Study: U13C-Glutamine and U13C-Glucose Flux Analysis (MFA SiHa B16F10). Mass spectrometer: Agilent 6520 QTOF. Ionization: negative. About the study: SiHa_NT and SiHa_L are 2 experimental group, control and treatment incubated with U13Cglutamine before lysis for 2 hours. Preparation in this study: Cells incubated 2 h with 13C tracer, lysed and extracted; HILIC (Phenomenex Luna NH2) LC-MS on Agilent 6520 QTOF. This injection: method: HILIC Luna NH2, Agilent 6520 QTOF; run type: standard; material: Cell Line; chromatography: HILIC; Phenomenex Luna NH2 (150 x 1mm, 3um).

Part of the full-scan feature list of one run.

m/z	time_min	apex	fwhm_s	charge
356.997	15.85	1.2e3	29	-
288.069	15.85	1.0e3	12	-
196.995	15.85	9.9e2	25	-
335.063	15.85	9.6e2	29	-
275.108	15.85	9.2e2	24	-
382.164	15.87	1.3e3	47	-
256.962	15.87	1.2e3	22	-
248.972	15.87	9.8e2	10	-
155.948	15.87	9.8e2	20	-
176.046	15.88	1.7e3	79	-
214.914	15.88	1.7e3	25	-
475.846	15.90	1.0e3	11	-
402.997	15.92	9.2e2	26	-
287.914	15.93	1.9e3	39	-
265.150	15.95	1.9e3	43	-
806.987	15.95	1.2e3	53	-
291.100	15.95	9.5e2	12	-
253.023	16.02	1.6e3	8	-
289.061	16.03	1.4e3	25	-
956.974	16.03	1.1e3	23	-
211.065	16.07	9.3e2	32	-
234.922	16.10	2.2e3	8	-
312.904	16.12	1.8e3	50	-
1001.918	16.15	1.5e3	109	-
496.284	16.18	1.1e3	19	-
207.071	16.23	2.3e3	8	-
299.821	16.23	2.0e3	10	-
339.121	16.23	1.3e3	21	-
315.835	16.23	1.2e3	9	-
335.794	16.23	1.1e3	9	-
333.798	16.23	1.1e3	8	-
330.082	16.33	1.2e3	11	-
866.002	16.33	1.1e3	9	-
176.047	16.37	9.8e2	13	-
259.920	16.40	1.5e3	16	-
326.041	16.42	1.0e3	6	-
373.125	16.45	1.1e3	11	-
331.104	16.47	2.5e3	39	-
317.094	16.47	1.1e3	14	-
359.105	16.47	9.5e2	10	-
276.051	16.50	2.2e3	47	-
346.093	16.50	1.7e3	43	-
297.028	16.50	1.1e3	30	-
305.073	16.52	1.4e3	25	-
339.036	16.53	1.6e3	36	-
163.841	16.55	2.4e3	10	-
257.077	16.55	2.1e3	10	-
314.906	16.55	1.5e3	62	-
339.115	16.55	9.2e2	6	-
327.032	16.57	2.2e3	41	-
263.054	16.57	2.0e3	22	-
332.095	16.57	1.9e3	35	-
365.032	16.57	1.5e3	38	1
415.170	16.57	9.4e2	7	-
257.924	16.58	2.2e3	38	-
373.123	16.60	1.4e3	29	-
275.054	16.60	1.1e3	22	-
316.065	16.62	1.6e3	40	-
331.920	16.62	1.5e3	52	-
260.920	16.62	1.3e3	40	-
443.143	16.62	1.1e3	11	-
390.133	16.62	1.1e3	6	-
447.020	16.62	9.5e2	20	-
262.061	16.62	9.5e2	31	-
502.240	16.62	9.1e2	14	-
331.101	16.63	2.4e3	17	-
289.069	16.63	1.3e3	21	-
303.080	16.63	9.5e2	36	-
268.088	16.63	9.4e2	31	-
388.132	16.67	2.0e3	26	-
310.097	16.67	1.3e3	38	-
330.083	16.68	1.4e3	23	-
402.139	16.68	1.2e3	42	-
276.053	16.70	2.1e3	7	-
957.970	16.70	2.0e3	136	1
276.932	16.70	1.5e3	22	-
333.104	16.70	1.4e3	39	-
443.136	16.70	1.2e3	17	-
326.033	16.70	1.2e3	19	-
391.119	16.70	1.2e3	31	-
329.095	16.72	2.0e3	49	-
486.247	16.72	1.2e3	29	-
306.062	16.73	1.7e3	20	-
390.129	16.73	1.4e3	45	-
981.021	16.73	1.0e3	128	-
263.056	16.75	2.4e3	26	-
257.927	16.75	2.0e3	33	-
290.069	16.75	1.8e3	22	-
289.069	16.77	1.3e3	4	-
431.173	16.77	9.7e2	32	-
375.128	16.77	9.2e2	19	-
259.921	16.78	2.0e3	41	-
339.041	16.78	1.4e3	7	-
956.976	16.78	1.3e3	88	-
329.925	16.78	1.2e3	30	-
297.081	16.80	1.1e3	9	-
311.913	16.82	9.3e2	22	-
297.033	16.85	9.3e2	12	-
289.074	16.85	9.2e2	11	-
290.066	16.87	1.3e3	16	-
